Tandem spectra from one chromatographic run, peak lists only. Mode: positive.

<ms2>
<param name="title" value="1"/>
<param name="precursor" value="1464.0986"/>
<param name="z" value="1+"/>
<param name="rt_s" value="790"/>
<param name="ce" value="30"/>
<mz>171.0683 184.0731 193.9704 216.9307 760.5834 961.4412</mz>
<abundance>87 1000 83 81 178 102</abundance>
</ms2>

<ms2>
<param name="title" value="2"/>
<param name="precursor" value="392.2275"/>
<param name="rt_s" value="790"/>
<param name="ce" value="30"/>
<mz>57.0696 149.0231 150.0271 166.5769 194.2915 283.4825</mz>
<abundance>132 1000 379 94 93 114</abundance>
</ms2>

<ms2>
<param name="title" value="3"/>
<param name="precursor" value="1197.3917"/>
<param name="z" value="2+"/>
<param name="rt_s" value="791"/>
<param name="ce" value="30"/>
<mz>184.0736 290.4025 504.3458 585.2343 808.5785 1047.5035</mz>
<abundance>1000 258 283 277 299 266</abundance>
</ms2>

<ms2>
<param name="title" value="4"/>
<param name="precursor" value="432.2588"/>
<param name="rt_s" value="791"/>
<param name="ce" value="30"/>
<mz>60.4037 68.7641 68.8080 73.7223 124.8145 189.5959</mz>
<abundance>931 1000 940 906 950 902</abundance>
</ms2>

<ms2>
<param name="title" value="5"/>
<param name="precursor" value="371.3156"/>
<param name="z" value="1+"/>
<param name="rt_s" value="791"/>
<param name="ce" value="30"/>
<mz>57.5374 202.1770 314.4059</mz>
<abundance>965 871 1000</abundance>
</ms2>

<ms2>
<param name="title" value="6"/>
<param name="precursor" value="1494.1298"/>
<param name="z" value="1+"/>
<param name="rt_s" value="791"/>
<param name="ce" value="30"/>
<mz>184.0737 185.0764 436.3453 1315.8409</mz>
<abundance>1000 176 135 141</abundance>
</ms2>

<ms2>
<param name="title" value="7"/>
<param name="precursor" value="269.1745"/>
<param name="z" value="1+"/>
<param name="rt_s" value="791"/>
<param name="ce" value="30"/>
<mz>56.7126 80.6543 89.8864 104.3361 110.0523 112.6165 114.8332 125.3159 183.3975 220.4511</mz>
<abundance>794 919 764 768 846 805 985 865 805 1000</abundance>
</ms2>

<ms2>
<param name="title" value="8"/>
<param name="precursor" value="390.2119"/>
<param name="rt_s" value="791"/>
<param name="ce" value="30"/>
<mz>74.0516 88.9062 138.0406 149.0235 150.9166 192.7774 197.9171 219.1550 241.9968 354.9086</mz>
<abundance>200 193 220 1000 190 196 228 202 200 224</abundance>
</ms2>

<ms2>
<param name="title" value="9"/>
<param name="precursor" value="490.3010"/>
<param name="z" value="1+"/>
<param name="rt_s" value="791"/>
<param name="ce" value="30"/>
<mz>56.6196 69.4242 70.5989</mz>
<abundance>875 981 1000</abundance>
</ms2>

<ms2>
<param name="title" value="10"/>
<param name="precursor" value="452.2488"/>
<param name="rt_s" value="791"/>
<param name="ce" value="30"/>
<mz>50.9129 140.8787 206.2582 312.2226 442.1539</mz>
<abundance>930 839 946 1000 974</abundance>
</ms2>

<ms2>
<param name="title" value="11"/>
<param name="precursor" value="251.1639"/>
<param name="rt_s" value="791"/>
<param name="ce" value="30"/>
<mz>93.0647 127.9726 132.8599 163.8665 164.9111 190.8532 202.0672 211.0757 238.9153 239.0710</mz>
<abundance>844 730 748 763 771 917 806 805 762 1000</abundance>
</ms2>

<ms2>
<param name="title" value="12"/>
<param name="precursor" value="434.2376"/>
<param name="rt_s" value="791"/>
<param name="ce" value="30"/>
<mz>97.0652 118.8869 132.8858 379.1748</mz>
<abundance>1000 991 798 827</abundance>
</ms2>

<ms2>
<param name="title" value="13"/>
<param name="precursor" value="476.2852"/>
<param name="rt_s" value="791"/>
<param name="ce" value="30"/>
<mz>55.9751 98.6319 228.2635</mz>
<abundance>875 1000 962</abundance>
</ms2>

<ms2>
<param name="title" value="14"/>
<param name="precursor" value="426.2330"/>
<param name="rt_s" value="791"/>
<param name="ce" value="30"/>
<mz>55.0052 60.2025 82.0890 107.8372 149.4351 172.4515 196.3286</mz>
<abundance>1000 885 894 859 833 1000 889</abundance>
</ms2>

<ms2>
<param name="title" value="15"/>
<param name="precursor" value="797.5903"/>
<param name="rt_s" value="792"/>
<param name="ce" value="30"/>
<mz>86.0963 184.0731</mz>
<abundance>37 1000</abundance>
</ms2>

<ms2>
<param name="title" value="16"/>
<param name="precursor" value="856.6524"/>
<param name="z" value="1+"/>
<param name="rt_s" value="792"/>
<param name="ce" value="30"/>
<mz>109.3412 184.0730 255.6330 471.5821</mz>
<abundance>152 1000 193 157</abundance>
</ms2>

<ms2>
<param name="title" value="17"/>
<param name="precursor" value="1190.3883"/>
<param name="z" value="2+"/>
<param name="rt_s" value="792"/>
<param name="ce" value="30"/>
<mz>184.0731 504.3450 603.5330 625.5115 626.5266 749.5061 786.6074 787.6008 808.5816 809.5916</mz>
<abundance>1000 138 77 134 79 108 105 76 139 173</abundance>
</ms2>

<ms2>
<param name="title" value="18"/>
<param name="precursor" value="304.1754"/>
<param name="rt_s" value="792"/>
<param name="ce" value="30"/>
<mz>69.2465 285.7034</mz>
<abundance>1000 998</abundance>
</ms2>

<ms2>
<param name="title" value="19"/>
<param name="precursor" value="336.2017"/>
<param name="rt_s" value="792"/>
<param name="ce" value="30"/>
<mz>94.7020 117.8868 202.1963</mz>
<abundance>974 780 1000</abundance>
</ms2>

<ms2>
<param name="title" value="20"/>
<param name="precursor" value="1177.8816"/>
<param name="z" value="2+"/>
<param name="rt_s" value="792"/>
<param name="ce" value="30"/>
<mz>184.0728 185.0377 204.0913 238.7696 243.1780 742.4434 808.5835</mz>
<abundance>1000 95 94 106 103 98 199</abundance>
</ms2>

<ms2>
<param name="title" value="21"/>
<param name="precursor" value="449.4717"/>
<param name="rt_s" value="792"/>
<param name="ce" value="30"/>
<mz>95.0852 97.1012 109.1011 123.1179 346.7749</mz>
<abundance>1000 785 715 542 546</abundance>
</ms2>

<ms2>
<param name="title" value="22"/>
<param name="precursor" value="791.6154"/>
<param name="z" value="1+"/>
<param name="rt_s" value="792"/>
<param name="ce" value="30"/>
<mz>184.0734 185.0773 186.0777 187.0808 375.1618 702.3733</mz>
<abundance>1000 293 458 156 88 67</abundance>
</ms2>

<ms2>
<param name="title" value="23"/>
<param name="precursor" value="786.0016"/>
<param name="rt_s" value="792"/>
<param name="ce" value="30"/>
<mz>184.0733</mz>
<abundance>1000</abundance>
</ms2>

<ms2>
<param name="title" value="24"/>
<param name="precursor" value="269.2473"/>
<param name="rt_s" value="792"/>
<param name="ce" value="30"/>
<mz>192.9146 210.3424</mz>
<abundance>1000 945</abundance>
</ms2>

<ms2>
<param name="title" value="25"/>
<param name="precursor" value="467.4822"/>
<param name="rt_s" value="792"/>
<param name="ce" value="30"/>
<mz>52.5233 74.6809 95.9732 127.7976 135.1368 222.2889 304.4249</mz>
<abundance>687 745 744 1000 733 798 845</abundance>
</ms2>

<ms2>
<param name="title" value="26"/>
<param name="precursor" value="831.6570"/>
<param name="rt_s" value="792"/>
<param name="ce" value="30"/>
<mz>102.1277 113.1195 184.0735 206.9725 527.0870</mz>
<abundance>862 711 1000 826 745</abundance>
</ms2>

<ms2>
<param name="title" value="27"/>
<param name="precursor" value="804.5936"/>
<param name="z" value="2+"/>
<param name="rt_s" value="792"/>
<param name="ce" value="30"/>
<mz>184.0734 393.3475 504.3380 603.5260 953.0790 1503.9392</mz>
<abundance>1000 366 400 351 307 305</abundance>
</ms2>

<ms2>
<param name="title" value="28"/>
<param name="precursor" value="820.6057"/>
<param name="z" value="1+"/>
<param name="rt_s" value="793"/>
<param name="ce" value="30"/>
<mz>86.0963 108.8815 113.8584 146.9818 184.0734 294.8020 605.5469 615.5399 637.5157 761.5151</mz>
<abundance>319 117 142 858 1000 162 623 272 827 318</abundance>
</ms2>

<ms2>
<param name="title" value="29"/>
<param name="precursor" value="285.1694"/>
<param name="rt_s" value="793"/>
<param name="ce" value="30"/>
<mz>83.1624 140.7628</mz>
<abundance>908 1000</abundance>
</ms2>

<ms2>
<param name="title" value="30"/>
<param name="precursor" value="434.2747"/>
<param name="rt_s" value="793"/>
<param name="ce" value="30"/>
<mz>60.0128 104.1316 258.2612 327.1217</mz>
<abundance>893 881 1000 958</abundance>
</ms2>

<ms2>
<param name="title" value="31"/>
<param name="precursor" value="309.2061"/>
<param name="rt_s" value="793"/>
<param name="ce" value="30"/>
<mz>50.5842 52.7531 71.6088 84.7005 92.6403 125.3940 127.7925</mz>
<abundance>877 875 923 933 942 1000 935</abundance>
</ms2>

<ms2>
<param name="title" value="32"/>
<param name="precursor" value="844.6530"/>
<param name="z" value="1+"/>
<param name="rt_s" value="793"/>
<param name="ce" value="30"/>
<mz>184.0732 786.6006</mz>
<abundance>1000 78</abundance>
</ms2>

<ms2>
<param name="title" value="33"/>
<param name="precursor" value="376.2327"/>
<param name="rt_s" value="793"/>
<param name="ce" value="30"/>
<mz>89.9088 94.5117 105.0197 199.9330</mz>
<abundance>724 748 848 1000</abundance>
</ms2>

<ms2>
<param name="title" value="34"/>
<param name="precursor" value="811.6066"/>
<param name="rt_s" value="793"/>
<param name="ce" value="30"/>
<mz>86.0962 146.9816 184.0731 185.0766 270.3228 281.2394 627.5300 628.5289 752.5170 811.6031</mz>
<abundance>103 281 1000 129 49 53 75 130 71 76</abundance>
</ms2>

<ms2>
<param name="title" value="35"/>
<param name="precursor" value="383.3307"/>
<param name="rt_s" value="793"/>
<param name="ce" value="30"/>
<mz>83.9481 153.8137 291.0140 383.3319</mz>
<abundance>321 362 329 1000</abundance>
</ms2>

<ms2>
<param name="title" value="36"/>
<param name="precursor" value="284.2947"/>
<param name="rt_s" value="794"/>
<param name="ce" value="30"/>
<mz>57.1319 63.4939 115.5979 150.2206 284.2958</mz>
<abundance>448 404 399 423 1000</abundance>
</ms2>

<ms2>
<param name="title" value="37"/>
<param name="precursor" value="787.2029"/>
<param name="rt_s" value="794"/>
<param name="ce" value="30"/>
<mz>86.0962 184.0733 185.0765</mz>
<abundance>31 1000 42</abundance>
</ms2>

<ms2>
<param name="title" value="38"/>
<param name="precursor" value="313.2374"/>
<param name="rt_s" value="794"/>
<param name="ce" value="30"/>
<mz>55.9203 119.9450 168.2052 248.0190 255.2871 272.7235 309.0972</mz>
<abundance>871 827 968 908 946 985 1000</abundance>
</ms2>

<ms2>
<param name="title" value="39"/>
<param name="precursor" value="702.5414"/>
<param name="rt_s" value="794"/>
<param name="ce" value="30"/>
<mz>89.0597 128.8375 133.0861 227.2864 592.9888 687.7093</mz>
<abundance>897 447 1000 468 519 610</abundance>
</ms2>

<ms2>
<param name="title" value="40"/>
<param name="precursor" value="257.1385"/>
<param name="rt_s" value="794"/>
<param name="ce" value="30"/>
<mz>241.7823 249.0161</mz>
<abundance>1000 790</abundance>
</ms2>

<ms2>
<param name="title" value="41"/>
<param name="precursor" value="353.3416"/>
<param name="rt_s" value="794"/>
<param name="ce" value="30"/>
<mz>84.6337 105.2774 110.3641 163.8492 191.1730</mz>
<abundance>844 793 1000 882 925</abundance>
</ms2>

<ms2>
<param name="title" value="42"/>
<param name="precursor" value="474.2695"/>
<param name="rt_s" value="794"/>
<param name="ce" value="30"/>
<mz>126.1166 168.0105 181.0674 325.0634</mz>
<abundance>850 862 1000 960</abundance>
</ms2>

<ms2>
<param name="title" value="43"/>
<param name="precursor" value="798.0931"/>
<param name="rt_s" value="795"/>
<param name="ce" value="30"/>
<mz>184.0733</mz>
<abundance>1000</abundance>
</ms2>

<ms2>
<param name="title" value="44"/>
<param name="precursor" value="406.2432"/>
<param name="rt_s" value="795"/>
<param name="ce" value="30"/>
<mz>57.0066 147.4487 162.2500 163.4673 185.9788 242.1157</mz>
<abundance>733 779 1000 789 804 734</abundance>
</ms2>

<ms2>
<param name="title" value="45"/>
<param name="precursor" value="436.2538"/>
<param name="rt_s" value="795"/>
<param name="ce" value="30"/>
<mz>61.0641 69.0286 109.0748 128.8870 149.0221 151.9927 224.0639 251.0786 258.0544 369.3611</mz>
<abundance>434 449 430 439 1000 431 454 435 428 456</abundance>
</ms2>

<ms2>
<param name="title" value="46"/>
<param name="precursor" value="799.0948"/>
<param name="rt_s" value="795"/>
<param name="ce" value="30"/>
<mz>86.0963 184.0733 185.0765</mz>
<abundance>30 1000 38</abundance>
</ms2>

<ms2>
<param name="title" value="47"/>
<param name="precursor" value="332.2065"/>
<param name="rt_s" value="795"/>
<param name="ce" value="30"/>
<mz>63.0613 159.1875 195.9470 316.1234</mz>
<abundance>1000 943 920 922</abundance>
</ms2>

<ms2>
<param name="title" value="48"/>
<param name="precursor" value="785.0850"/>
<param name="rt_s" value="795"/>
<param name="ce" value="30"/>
<mz>86.0963 146.9817 184.0732 615.5334 616.5342</mz>
<abundance>44 40 1000 106 49</abundance>
</ms2>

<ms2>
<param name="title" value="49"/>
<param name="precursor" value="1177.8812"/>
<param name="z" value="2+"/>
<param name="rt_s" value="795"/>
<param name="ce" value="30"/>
<mz>184.0726 410.0786 1364.4984</mz>
<abundance>1000 188 193</abundance>
</ms2>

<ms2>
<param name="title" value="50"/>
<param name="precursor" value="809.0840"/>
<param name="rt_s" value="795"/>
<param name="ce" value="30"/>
<mz>86.0963 95.0852 146.9816 467.2529 603.5347 604.5378 625.5164 626.5196 749.5084 750.5123</mz>
<abundance>209 35 1000 49 234 98 521 220 262 126</abundance>
</ms2>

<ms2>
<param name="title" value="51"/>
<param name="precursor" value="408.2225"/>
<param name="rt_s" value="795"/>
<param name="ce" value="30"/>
<mz>62.4688 62.5434 65.3174 135.3669 215.6472</mz>
<abundance>1000 750 807 855 909</abundance>
</ms2>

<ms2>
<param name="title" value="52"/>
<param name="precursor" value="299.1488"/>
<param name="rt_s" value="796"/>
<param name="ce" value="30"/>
<mz>50.7148 66.8359 68.1803 81.6172 99.2266 134.3465 145.7634 170.2226</mz>
<abundance>905 892 934 1000 940 975 919 979</abundance>
</ms2>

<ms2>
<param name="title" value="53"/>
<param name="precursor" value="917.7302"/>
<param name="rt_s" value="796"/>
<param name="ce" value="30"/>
<mz>101.3161 184.0733 209.2364 786.5947</mz>
<abundance>72 1000 81 175</abundance>
</ms2>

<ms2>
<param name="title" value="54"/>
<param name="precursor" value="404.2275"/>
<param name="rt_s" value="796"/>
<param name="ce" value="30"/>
<mz>58.7848 143.3166 169.5402 398.7140</mz>
<abundance>785 855 863 1000</abundance>
</ms2>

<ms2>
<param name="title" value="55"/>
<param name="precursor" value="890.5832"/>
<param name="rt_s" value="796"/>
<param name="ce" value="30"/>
<mz>146.9815 164.0313 184.0742 395.0800 402.8673 520.0303 625.5201 729.3073 749.5066 808.5881</mz>
<abundance>1000 274 570 190 220 202 800 212 515 594</abundance>
</ms2>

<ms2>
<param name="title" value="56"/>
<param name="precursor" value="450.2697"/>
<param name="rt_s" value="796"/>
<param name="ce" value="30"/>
<mz>88.1116 109.1016 285.2615 358.7739</mz>
<abundance>755 1000 835 831</abundance>
</ms2>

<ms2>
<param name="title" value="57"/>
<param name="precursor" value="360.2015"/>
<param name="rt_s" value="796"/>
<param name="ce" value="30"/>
<mz>67.1663 72.9035 191.0011 225.1750</mz>
<abundance>978 976 954 1000</abundance>
</ms2>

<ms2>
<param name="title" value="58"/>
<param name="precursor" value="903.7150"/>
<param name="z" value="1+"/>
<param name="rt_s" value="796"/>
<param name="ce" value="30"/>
<mz>124.9998 184.0730 300.0140 301.0137 302.0107 504.3469 786.6021</mz>
<abundance>33 1000 67 43 37 119 92</abundance>
</ms2>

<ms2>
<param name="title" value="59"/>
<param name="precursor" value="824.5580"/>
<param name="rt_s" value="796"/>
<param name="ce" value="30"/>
<mz>184.0731</mz>
<abundance>1000</abundance>
</ms2>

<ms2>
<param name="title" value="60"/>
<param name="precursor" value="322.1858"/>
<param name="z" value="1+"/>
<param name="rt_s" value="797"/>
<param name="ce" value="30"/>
<mz>85.0822 99.0435 125.1631 225.1057 304.9172 319.7634</mz>
<abundance>876 939 1000 807 868 805</abundance>
</ms2>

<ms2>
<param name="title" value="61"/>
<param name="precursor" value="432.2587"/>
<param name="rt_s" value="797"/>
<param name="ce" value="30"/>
<mz>56.0167 70.0959 74.0992 88.1119 95.0247 105.9262 110.8560 120.1232</mz>
<abundance>666 699 672 1000 810 717 898 657</abundance>
</ms2>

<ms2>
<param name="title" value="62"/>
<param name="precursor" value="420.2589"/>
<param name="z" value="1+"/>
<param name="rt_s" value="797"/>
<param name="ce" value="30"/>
<mz>50.5860 58.5180 80.5588 110.2855 141.7316 183.2593</mz>
<abundance>794 854 773 1000 774 829</abundance>
</ms2>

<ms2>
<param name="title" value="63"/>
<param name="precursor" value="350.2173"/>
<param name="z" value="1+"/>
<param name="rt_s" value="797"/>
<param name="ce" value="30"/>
<mz>54.5679 122.3285 169.1749</mz>
<abundance>822 1000 926</abundance>
</ms2>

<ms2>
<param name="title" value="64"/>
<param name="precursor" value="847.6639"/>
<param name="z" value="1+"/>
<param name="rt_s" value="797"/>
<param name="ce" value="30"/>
<mz>146.9821 174.9602 184.0733 312.8565 620.0760 644.4556 664.5361 788.5253 809.5447</mz>
<abundance>386 148 1000 154 129 145 212 197 169</abundance>
</ms2>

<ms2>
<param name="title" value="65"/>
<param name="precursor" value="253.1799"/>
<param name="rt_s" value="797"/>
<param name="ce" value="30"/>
<mz>52.6776 69.3838 103.3704 104.2746 146.9601 147.9776</mz>
<abundance>994 853 871 902 830 1000</abundance>
</ms2>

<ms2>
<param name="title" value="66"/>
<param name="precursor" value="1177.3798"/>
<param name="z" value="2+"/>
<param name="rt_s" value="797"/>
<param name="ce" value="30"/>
<mz>184.0729 201.2215 297.3545 348.4906 557.3268 610.1682</mz>
<abundance>1000 201 164 167 174 194</abundance>
</ms2>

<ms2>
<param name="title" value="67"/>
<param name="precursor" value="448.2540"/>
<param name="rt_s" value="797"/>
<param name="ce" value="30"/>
<mz>88.1016 88.1118 122.9102 284.9363</mz>
<abundance>465 1000 457 449</abundance>
</ms2>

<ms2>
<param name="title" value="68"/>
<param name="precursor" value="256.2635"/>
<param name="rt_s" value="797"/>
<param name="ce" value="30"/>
<mz>216.7736 256.2633</mz>
<abundance>176 1000</abundance>
</ms2>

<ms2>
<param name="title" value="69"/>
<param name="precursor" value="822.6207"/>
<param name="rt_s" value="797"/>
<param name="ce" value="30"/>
<mz>184.0731</mz>
<abundance>1000</abundance>
</ms2>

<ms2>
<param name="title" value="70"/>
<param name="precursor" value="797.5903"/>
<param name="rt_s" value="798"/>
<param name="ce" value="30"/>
<mz>86.0963 146.9815 184.0732</mz>
<abundance>45 32 1000</abundance>
</ms2>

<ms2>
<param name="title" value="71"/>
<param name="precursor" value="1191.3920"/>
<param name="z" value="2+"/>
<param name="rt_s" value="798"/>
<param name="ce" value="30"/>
<mz>184.0733 191.4435 241.3266 504.3447 625.5220 626.5215 808.5809 2380.0542</mz>
<abundance>1000 105 93 228 213 179 267 145</abundance>
</ms2>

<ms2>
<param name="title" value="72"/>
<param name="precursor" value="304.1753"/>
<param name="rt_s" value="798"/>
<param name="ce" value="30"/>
<mz>52.5317 64.0166 85.6649 88.7748 93.4247 131.8960 135.2312 197.2645 199.8677</mz>
<abundance>945 785 874 1000 830 966 907 860 998</abundance>
</ms2>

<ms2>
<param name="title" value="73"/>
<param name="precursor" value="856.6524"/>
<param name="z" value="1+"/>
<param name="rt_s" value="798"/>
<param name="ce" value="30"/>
<mz>184.0732 305.3761 554.8564</mz>
<abundance>1000 82 81</abundance>
</ms2>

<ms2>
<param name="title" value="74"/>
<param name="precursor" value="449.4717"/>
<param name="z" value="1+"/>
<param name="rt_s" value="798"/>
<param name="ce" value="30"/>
<mz>56.4664 58.8740 66.3290 78.6095 109.1007 118.9950</mz>
<abundance>675 728 705 744 1000 662</abundance>
</ms2>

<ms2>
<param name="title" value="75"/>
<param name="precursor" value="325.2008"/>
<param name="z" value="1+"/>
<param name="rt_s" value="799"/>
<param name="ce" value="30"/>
<mz>58.3865 79.1302 166.7720 234.2682 263.1121</mz>
<abundance>939 868 812 1000 762</abundance>
</ms2>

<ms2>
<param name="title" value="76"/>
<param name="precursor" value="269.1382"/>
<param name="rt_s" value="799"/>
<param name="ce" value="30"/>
<mz>51.9420 70.4596 134.7833</mz>
<abundance>833 1000 827</abundance>
</ms2>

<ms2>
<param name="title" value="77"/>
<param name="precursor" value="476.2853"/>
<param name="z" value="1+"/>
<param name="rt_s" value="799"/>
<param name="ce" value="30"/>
<mz>124.4568 152.7885 238.1717 255.4263</mz>
<abundance>1000 912 851 928</abundance>
</ms2>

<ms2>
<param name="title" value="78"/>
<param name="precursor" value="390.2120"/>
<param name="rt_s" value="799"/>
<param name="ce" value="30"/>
<mz>57.0698 88.1119 116.4315 128.6414 149.0231</mz>
<abundance>185 161 129 141 1000</abundance>
</ms2>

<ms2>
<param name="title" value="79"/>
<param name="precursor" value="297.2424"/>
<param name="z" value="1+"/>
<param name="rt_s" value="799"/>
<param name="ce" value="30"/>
<mz>103.5979 115.6084 117.0153 122.9462 214.7168 233.7009 267.7150</mz>
<abundance>992 876 1000 903 964 942 982</abundance>
</ms2>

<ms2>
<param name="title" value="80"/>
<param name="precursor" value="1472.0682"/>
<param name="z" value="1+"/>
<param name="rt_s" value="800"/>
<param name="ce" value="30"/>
<mz>158.1064 184.0731 262.3101 341.3057 342.9838 555.1707 589.5193 590.5347 601.5164</mz>
<abundance>48 78 50 157 52 65 1000 70 960</abundance>
</ms2>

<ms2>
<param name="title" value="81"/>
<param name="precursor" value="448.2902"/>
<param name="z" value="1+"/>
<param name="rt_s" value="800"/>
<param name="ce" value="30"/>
<mz>88.1119 167.1069 343.8164 381.0169</mz>
<abundance>1000 529 543 549</abundance>
</ms2>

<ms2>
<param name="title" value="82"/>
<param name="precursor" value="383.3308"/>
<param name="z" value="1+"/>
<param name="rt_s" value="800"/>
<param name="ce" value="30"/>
<mz>94.8590 305.3427 356.9025 383.3313</mz>
<abundance>377 356 371 1000</abundance>
</ms2>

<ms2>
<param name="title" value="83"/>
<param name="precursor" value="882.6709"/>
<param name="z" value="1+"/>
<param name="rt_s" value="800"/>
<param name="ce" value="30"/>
<mz>156.9501 184.0730 241.2862 272.9651 279.0685 360.9383</mz>
<abundance>142 1000 130 155 142 153</abundance>
</ms2>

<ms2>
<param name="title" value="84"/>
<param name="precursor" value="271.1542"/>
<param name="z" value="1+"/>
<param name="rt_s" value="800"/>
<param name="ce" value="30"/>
<mz>55.5010 71.1050 166.0385 189.4705</mz>
<abundance>850 915 959 1000</abundance>
</ms2>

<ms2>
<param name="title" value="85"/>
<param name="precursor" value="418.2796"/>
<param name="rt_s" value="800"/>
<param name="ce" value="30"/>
<mz>114.4237 127.6177 202.1191 232.9388 272.1782</mz>
<abundance>819 747 1000 847 896</abundance>
</ms2>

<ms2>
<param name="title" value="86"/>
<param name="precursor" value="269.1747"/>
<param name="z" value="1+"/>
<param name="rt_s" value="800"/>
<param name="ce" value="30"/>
<mz>99.2585 109.1013 124.8178 138.4823 168.3118 233.9615 235.1857</mz>
<abundance>974 993 840 1000 850 868 920</abundance>
</ms2>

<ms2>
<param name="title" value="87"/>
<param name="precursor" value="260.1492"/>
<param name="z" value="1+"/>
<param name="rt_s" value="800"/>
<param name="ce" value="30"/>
<mz>127.8865 147.8077 186.2097 205.1213</mz>
<abundance>860 1000 977 934</abundance>
</ms2>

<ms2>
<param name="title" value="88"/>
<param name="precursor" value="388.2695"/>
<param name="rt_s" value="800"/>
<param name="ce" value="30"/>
<mz>88.1120 297.0765 354.8018 379.0410</mz>
<abundance>1000 347 342 307</abundance>
</ms2>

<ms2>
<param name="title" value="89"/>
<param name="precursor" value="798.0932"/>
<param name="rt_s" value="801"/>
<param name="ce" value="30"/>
<mz>86.0962 184.0732</mz>
<abundance>30 1000</abundance>
</ms2>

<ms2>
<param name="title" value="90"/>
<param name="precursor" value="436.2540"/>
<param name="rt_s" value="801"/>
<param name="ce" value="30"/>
<mz>94.7613 149.0235</mz>
<abundance>252 1000</abundance>
</ms2>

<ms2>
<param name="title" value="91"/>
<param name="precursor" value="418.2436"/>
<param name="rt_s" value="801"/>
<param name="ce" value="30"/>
<mz>51.5124 60.3654 85.7722 88.1118 100.4827 316.3119</mz>
<abundance>642 559 634 1000 549 561</abundance>
</ms2>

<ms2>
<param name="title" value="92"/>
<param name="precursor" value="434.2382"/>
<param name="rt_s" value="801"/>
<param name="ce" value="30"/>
<mz>55.5318 70.6374 87.9876 88.4942 117.0486 183.4685 206.9596 252.3365</mz>
<abundance>895 919 841 1000 954 918 896 938</abundance>
</ms2>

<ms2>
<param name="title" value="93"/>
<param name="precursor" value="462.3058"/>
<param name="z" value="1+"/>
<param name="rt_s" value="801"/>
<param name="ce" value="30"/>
<mz>57.3132 69.6795 88.1122 99.1576 101.2107 101.7695 222.7847 349.4905</mz>
<abundance>847 838 919 797 899 853 834 1000</abundance>
</ms2>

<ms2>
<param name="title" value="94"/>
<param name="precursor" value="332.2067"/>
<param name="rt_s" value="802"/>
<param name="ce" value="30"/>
<mz>88.1119 170.8307 175.9871 221.2235 299.9328</mz>
<abundance>950 1000 796 793 780</abundance>
</ms2>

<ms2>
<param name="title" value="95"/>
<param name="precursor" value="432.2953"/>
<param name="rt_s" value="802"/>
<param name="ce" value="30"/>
<mz>54.5215 64.0934 71.4142 90.4699 99.9514 106.7773 230.7761</mz>
<abundance>763 806 929 789 821 1000 920</abundance>
</ms2>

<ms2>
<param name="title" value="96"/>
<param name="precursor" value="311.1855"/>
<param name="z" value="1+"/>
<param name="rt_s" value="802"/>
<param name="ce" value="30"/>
<mz>52.3128 59.1059 71.4069 73.8371 77.8663 79.0951 80.1067 181.3618 245.8778</mz>
<abundance>989 982 749 839 834 847 1000 866 956</abundance>
</ms2>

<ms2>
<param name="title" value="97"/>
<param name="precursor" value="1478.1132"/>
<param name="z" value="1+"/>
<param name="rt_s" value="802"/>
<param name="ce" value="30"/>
<mz>184.0730 193.0873 589.5405 593.0230 782.4031 786.5963 1016.2079 1372.1650</mz>
<abundance>1000 52 47 40 47 114 51 50</abundance>
</ms2>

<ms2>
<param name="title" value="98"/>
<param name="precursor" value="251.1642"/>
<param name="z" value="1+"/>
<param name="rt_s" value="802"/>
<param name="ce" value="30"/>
<mz>59.5500 105.0809 209.1248 217.0301</mz>
<abundance>880 1000 966 781</abundance>
</ms2>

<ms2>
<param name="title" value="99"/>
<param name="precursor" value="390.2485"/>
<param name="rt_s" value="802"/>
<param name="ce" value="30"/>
<mz>71.0856 88.1122 94.0371 149.0229</mz>
<abundance>136 122 124 1000</abundance>
</ms2>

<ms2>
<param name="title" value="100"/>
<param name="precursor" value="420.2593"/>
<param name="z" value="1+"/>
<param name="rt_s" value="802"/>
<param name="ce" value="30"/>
<mz>55.9217 271.7425 335.2979 336.0265</mz>
<abundance>982 1000 979 964</abundance>
</ms2>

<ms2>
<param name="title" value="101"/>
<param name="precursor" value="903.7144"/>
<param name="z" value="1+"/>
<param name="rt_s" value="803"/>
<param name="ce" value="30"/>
<mz>184.0729 206.0831 300.0163 301.0121 504.3456 786.5982 829.1425</mz>
<abundance>1000 37 65 43 103 56 39</abundance>
</ms2>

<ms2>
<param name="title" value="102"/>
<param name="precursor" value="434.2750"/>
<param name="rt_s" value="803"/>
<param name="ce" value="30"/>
<mz>53.4499 71.2960 88.1119 232.1692 373.8759</mz>
<abundance>686 704 1000 889 652</abundance>
</ms2>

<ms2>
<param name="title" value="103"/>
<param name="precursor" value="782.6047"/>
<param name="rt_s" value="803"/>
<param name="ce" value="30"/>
<mz>86.0962 146.9817 184.0731 577.5168 599.4995 641.5490 723.4941</mz>
<abundance>116 298 1000 82 221 40 106</abundance>
</ms2>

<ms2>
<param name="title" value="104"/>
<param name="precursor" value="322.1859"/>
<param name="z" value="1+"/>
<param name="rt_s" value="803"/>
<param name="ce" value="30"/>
<mz>58.8854 85.3015 172.7515 231.4556 266.3300 318.4707</mz>
<abundance>945 923 1000 925 959 991</abundance>
</ms2>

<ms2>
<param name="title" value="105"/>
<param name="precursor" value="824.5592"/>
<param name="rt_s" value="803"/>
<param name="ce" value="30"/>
<mz>184.0732</mz>
<abundance>1000</abundance>
</ms2>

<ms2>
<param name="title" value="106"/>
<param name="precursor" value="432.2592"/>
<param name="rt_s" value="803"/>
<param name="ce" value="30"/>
<mz>75.2512 88.1120 109.0974 205.9023 264.4351</mz>
<abundance>400 1000 317 307 446</abundance>
</ms2>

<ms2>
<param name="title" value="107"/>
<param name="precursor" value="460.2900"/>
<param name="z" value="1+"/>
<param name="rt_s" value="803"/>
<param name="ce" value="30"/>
<mz>55.7520 68.5791 69.7556 70.5824 81.8445 95.6022 102.1278 159.0657 161.6617 355.5504</mz>
<abundance>475 419 419 491 462 518 541 1000 469 433</abundance>
</ms2>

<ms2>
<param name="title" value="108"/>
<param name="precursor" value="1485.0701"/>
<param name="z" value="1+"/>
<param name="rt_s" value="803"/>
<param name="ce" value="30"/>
<mz>184.0735 589.5212 615.5352 1468.2438</mz>
<abundance>1000 868 918 248</abundance>
</ms2>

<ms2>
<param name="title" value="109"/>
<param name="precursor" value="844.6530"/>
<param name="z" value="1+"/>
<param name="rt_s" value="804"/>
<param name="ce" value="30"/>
<mz>184.0731 786.6008</mz>
<abundance>1000 67</abundance>
</ms2>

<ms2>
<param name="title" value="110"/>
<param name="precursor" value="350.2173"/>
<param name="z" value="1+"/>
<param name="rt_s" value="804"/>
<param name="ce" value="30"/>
<mz>53.7873 59.0583 78.1693 78.2699 344.6151</mz>
<abundance>892 900 1000 954 950</abundance>
</ms2>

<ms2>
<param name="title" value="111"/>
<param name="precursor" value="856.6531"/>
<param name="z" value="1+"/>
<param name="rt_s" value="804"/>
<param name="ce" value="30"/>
<mz>141.8780 147.0670 184.0733 190.1972 259.0852 290.8455 712.6815 774.5159 812.8479</mz>
<abundance>109 106 1000 164 109 100 121 148 120</abundance>
</ms2>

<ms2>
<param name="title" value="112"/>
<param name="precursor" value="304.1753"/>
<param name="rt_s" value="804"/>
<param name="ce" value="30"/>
<mz>50.9979 65.4583 67.6899 69.7838 114.4563 159.3771 190.0493</mz>
<abundance>757 851 911 871 865 965 1000</abundance>
</ms2>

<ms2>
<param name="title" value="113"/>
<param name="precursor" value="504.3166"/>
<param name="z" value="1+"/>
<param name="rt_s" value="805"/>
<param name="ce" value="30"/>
<mz>54.6619 55.4632 61.5456 63.8504 88.1115 88.7475 120.2184 145.4612 315.1315 429.0124</mz>
<abundance>484 565 468 496 1000 529 584 552 625 597</abundance>
</ms2>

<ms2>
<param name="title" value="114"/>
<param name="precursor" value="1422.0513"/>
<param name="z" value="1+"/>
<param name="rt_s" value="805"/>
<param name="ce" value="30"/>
<mz>210.0562 299.9266 551.5051 589.5183 847.1929</mz>
<abundance>162 170 878 1000 188</abundance>
</ms2>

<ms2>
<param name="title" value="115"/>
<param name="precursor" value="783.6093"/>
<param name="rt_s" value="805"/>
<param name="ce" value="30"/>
<mz>86.0967 146.9819 184.0731 185.0767 284.7963 345.9115 600.5059 615.5345 642.5412 724.5053</mz>
<abundance>93 287 1000 118 51 50 136 143 75 78</abundance>
</ms2>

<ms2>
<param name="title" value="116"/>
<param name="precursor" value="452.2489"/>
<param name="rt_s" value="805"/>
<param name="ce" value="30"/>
<mz>57.0640 89.0598 91.0680 143.8395 198.7888 239.1499 346.2007</mz>
<abundance>724 824 744 815 815 1000 798</abundance>
</ms2>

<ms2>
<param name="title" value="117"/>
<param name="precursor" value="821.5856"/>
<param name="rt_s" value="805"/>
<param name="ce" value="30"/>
<mz>86.0964 146.9818 184.0730 184.0930 185.0770 202.9332 616.5358 638.5187 762.5154 821.5908</mz>
<abundance>75 133 1000 51 78 31 49 118 42 63</abundance>
</ms2>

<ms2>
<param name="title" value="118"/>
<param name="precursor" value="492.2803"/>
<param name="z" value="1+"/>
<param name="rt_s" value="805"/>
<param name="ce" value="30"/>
<mz>88.1118 99.0440 102.1274 332.8930</mz>
<abundance>847 871 1000 833</abundance>
</ms2>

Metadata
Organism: Caenorhabditis elegans
MS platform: Thermo Orbitrap ID-X Tribrid
Study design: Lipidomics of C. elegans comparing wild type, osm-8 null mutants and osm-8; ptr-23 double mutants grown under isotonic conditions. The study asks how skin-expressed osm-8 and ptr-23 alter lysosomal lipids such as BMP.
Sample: time: day 1 adult; medium: NGM plates with OP50, 51 mM NaCl; method: positive mode lipidomics, C18; genotype: wild type; material: whole worms (day 1 adults)
Project: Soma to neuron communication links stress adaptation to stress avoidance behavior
